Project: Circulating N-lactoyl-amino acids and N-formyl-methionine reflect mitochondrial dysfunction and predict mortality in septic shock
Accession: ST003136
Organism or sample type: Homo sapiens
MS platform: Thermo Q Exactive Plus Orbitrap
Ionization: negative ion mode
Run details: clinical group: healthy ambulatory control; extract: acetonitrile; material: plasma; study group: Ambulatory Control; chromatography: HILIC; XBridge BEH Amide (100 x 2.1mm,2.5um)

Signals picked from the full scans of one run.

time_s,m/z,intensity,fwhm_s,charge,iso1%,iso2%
234,400.692,6.0e4,8,-,-,-
234,346.728,5.6e4,6,-,-,-
234,460.648,5.6e4,8,-,-,-
234,173.046,5.5e4,8,-,-,-
234,340.737,5.3e4,8,-,-,-
234,502.633,5.2e4,8,-,-,-
234,518.606,4.8e4,6,-,-,-
234,382.721,4.5e4,8,-,-,-
234,120.057,4.3e4,18,-,-,-
234,500.636,3.9e4,6,-,-,-
234,404.687,3.9e4,5,-,-,-
234,304.872,3.3e4,6,-,-,-
235,229.145,6.8e5,5,-,-,-
235,195.811,2.4e5,13,-,-,-
235,167.837,2.0e5,14,-,-,-
235,203.051,1.6e5,8,-,-,-
235,282.778,1.4e5,11,-,-,-
235,330.754,8.9e4,9,-,-,-
235,444.674,7.6e4,9,-,-,-
235,73.012,4.9e4,6,-,-,-
235,504.630,4.3e4,5,-,-,-
235,173.829,3.3e4,10,-,-,-
235,267.091,2.7e4,9,-,-,-
235,558.594,2.6e4,5,-,-,-
236,325.081,9.6e4,9,-,-,-
236,211.047,9.2e4,6,-,-,-
236,169.062,4.3e4,19,-,-,-
236,290.143,3.3e4,9,-,-,-
236,327.078,3.2e4,5,-,-,-
236,213.880,2.8e4,5,-,-,-
236,174.887,2.6e4,5,-,-,-
238,140.913,2.3e5,14,-,-,-
238,160.062,1.4e5,5,-,-,-
238,142.910,1.4e5,13,-,-,-
238,98.949,1.3e5,9,-,-,-
238,188.898,6.2e4,10,-,-,-
238,172.098,6.0e4,5,-,-,-
238,190.895,5.0e4,6,-,-,-
239,99.046,4.2e5,6,-,-,-
239,74.962,1.1e5,8,-,-,-
239,167.932,1.1e5,23,-,-,-
239,250.835,8.8e4,5,-,-,-
239,127.001,8.3e4,14,-,-,-
239,334.169,7.4e4,28,-,-,-
239,132.921,7.0e4,6,-,-,-
239,118.969,6.8e4,24,-,-,-
239,134.918,5.4e4,6,-,-,-
239,212.887,4.0e4,5,-,-,-
239,76.959,3.6e4,5,-,-,-
239,214.884,3.6e4,6,-,-,-
240,181.009,5.1e4,5,-,-,-
240,172.958,3.9e4,9,-,-,-
240,156.965,3.6e4,5,-,-,-
242,209.013,2.3e5,5,-,-,-
242,378.956,2.0e5,8,-,-,-
242,392.932,4.8e4,5,-,-,-
242,223.020,3.1e4,8,-,-,-
243,243.018,6.3e5,5,-,-,-
243,319.000,5.4e5,9,1,15,63
243,119.947,3.6e5,28,-,-,-
243,182.032,3.1e5,8,-,-,-
243,312.908,2.4e5,5,-,-,-
243,215.067,1.9e5,5,-,-,-
243,376.959,1.8e5,11,-,-,-
243,148.991,1.5e5,9,-,-,-
243,314.905,1.1e5,5,-,-,-
243,294.993,1.1e5,5,-,-,-
243,299.071,9.6e4,5,-,-,-
243,334.974,8.2e4,5,-,-,-
243,442.142,6.1e4,5,-,-,-
243,336.971,5.6e4,5,-,-,-
243,311.912,5.5e4,4,-,-,-
244,116.051,7.8e5,6,-,-,-
244,315.042,6.3e5,7,-,-,-
244,384.125,5.3e5,7,1,23,67
244,188.056,5.1e5,6,-,-,-
244,147.030,4.6e5,12,-,-,-
244,121.029,4.5e5,9,-,-,-
244,204.080,3.3e5,5,-,-,-
244,288.060,2.7e5,8,-,-,-
244,545.072,2.6e5,7,-,-,-
244,142.066,2.5e5,6,-,-,-
244,235.045,2.3e5,9,-,-,-
244,279.012,1.7e5,7,-,-,-
244,443.156,1.7e5,11,-,-,-
244,231.077,1.5e5,6,-,-,-
244,771.142,7.7e4,5,-,-,-
244,160.044,7.6e4,5,-,-,-
245,285.086,7.1e5,9,1,12,-
245,89.021,5.6e5,6,-,-,-
245,87.045,5.4e5,10,-,-,-
245,288.986,5.2e5,12,-,-,-
245,397.088,5.2e5,7,-,-,-
245,131.035,4.7e5,6,-,-,-
245,277.015,4.0e5,7,-,-,-
245,283.119,4.0e5,6,-,-,-
245,400.098,3.9e5,5,-,-,-
245,270.975,3.8e5,8,-,-,-
245,89.012,3.4e5,5,-,-,-
245,273.986,3.1e5,13,-,-,-
245,303.012,2.8e5,5,-,-,-
245,655.226,2.4e5,6,-,-,-
245,238.055,2.2e5,13,-,-,-
245,713.185,2.1e5,5,-,-,-
245,445.128,1.6e5,5,-,-,-
245,318.106,1.5e5,6,-,-,-
245,121.944,1.4e5,23,-,-,-
245,192.998,1.3e5,12,-,-,-
245,196.008,1.3e5,13,-,-,-
245,84.009,1.2e5,16,-,-,-
245,334.119,9.5e4,7,-,-,-
245,122.025,9.3e4,13,-,-,-
246,291.996,6.4e5,10,-,-,-
246,93.039,5.9e5,7,-,-,-
246,335.116,5.2e5,6,-,-,-
246,217.030,2.7e5,9,-,-,-
246,280.084,2.4e5,7,-,-,-
246,279.089,1.8e5,5,-,-,-
246,399.114,1.8e5,7,-,-,-
246,277.074,1.6e5,9,-,-,-
246,114.024,1.6e5,10,-,-,-
246,149.993,1.5e5,12,-,-,-
246,367.089,1.4e5,10,-,-,-
246,334.043,1.3e5,14,-,-,-
246,342.066,1.3e5,7,-,-,-
246,138.037,1.3e5,12,-,-,-
246,291.000,1.3e5,12,-,-,-
246,269.979,8.8e4,8,-,-,-
246,511.157,8.5e4,8,-,-,-
246,339.056,7.9e4,7,-,-,-
247,359.081,7.0e5,7,-,-,-
247,115.020,6.9e5,8,-,-,-
247,356.070,6.8e5,7,-,-,-
247,118.031,6.7e5,8,-,-,-
247,227.032,6.4e5,5,-,-,-
247,71.014,5.9e5,5,-,-,-
247,221.012,5.6e5,5,-,-,-
247,74.024,5.3e5,6,-,-,-
247,427.161,4.9e5,7,-,-,-
247,424.151,4.4e5,7,-,-,-
247,147.066,2.5e5,6,-,-,-
247,196.048,2.4e5,6,-,-,-
247,117.034,2.2e5,8,-,-,-
247,89.485,2.1e5,6,-,-,-
247,402.124,1.9e5,9,-,-,-
247,195.066,1.9e5,7,-,-,-
247,220.022,1.7e5,5,-,-,-
247,390.144,1.5e5,6,-,-,-
247,146.025,1.5e5,63,-,-,-
247,371.105,1.3e5,12,-,-,-
247,331.033,1.2e5,13,-,-,-
247,191.061,1.2e5,8,-,-,-
247,282.099,1.1e5,8,-,-,-
247,287.990,1.0e5,12,-,-,-
247,135.027,8.9e4,13,-,-,-
247,136.041,7.7e4,16,-,-,-
249,246.075,4.7e5,7,-,-,-
249,91.555,2.8e5,6,-,-,-
249,209.067,2.1e5,9,-,-,-
249,176.002,1.8e5,7,-,-,-
249,262.986,1.7e5,10,-,-,-
249,146.983,1.6e5,12,-,-,-
249,144.045,1.3e5,16,-,-,-
249,160.040,1.3e5,14,-,-,-
249,304.033,1.3e5,5,-,-,-
249,307.068,8.7e4,14,-,-,-
249,226.057,8.3e4,9,-,-,-
249,135.045,5.4e4,19,-,-,-
250,174.037,8.0e5,12,-,-,-
250,205.078,6.7e5,5,-,-,-
250,202.068,5.6e5,5,-,-,-
250,222.030,3.9e5,10,1,22,-
250,245.064,1.8e5,10,-,-,-
250,343.044,1.4e5,13,-,-,-
250,221.020,1.2e5,6,-,-,-
250,217.061,1.1e5,9,-,-,-
250,143.108,1.1e5,77,-,-,-
250,378.242,9.6e4,19,-,-,-
251,132.027,1.4e5,7,-,-,-
251,235.039,9.2e4,4,-,-,-
252,146.966,1.9e5,19,-,-,-
252,247.063,6.2e4,5,-,-,-
252,227.202,6.2e4,18,-,-,-
252,265.075,5.7e4,8,-,-,-
253,221.006,1.7e5,7,-,-,-
253,74.962,9.3e4,31,-,-,-
253,214.019,6.1e4,7,-,-,-
253,181.000,5.5e4,10,-,-,-
253,122.036,4.9e4,11,-,-,-
253,169.929,4.1e4,8,-,-,-
254,129.019,4.8e5,11,1,7,-
254,133.051,4.3e5,6,-,-,-
254,208.935,4.2e5,8,-,-,-
254,200.061,3.8e5,6,-,-,-
254,158.082,2.9e5,7,-,-,-
254,116.072,2.8e5,5,-,-,-
254,294.156,2.4e5,5,-,-,-
254,99.009,1.5e5,9,-,-,-
254,223.097,1.4e5,6,-,-,-
254,186.077,1.3e5,5,-,-,-
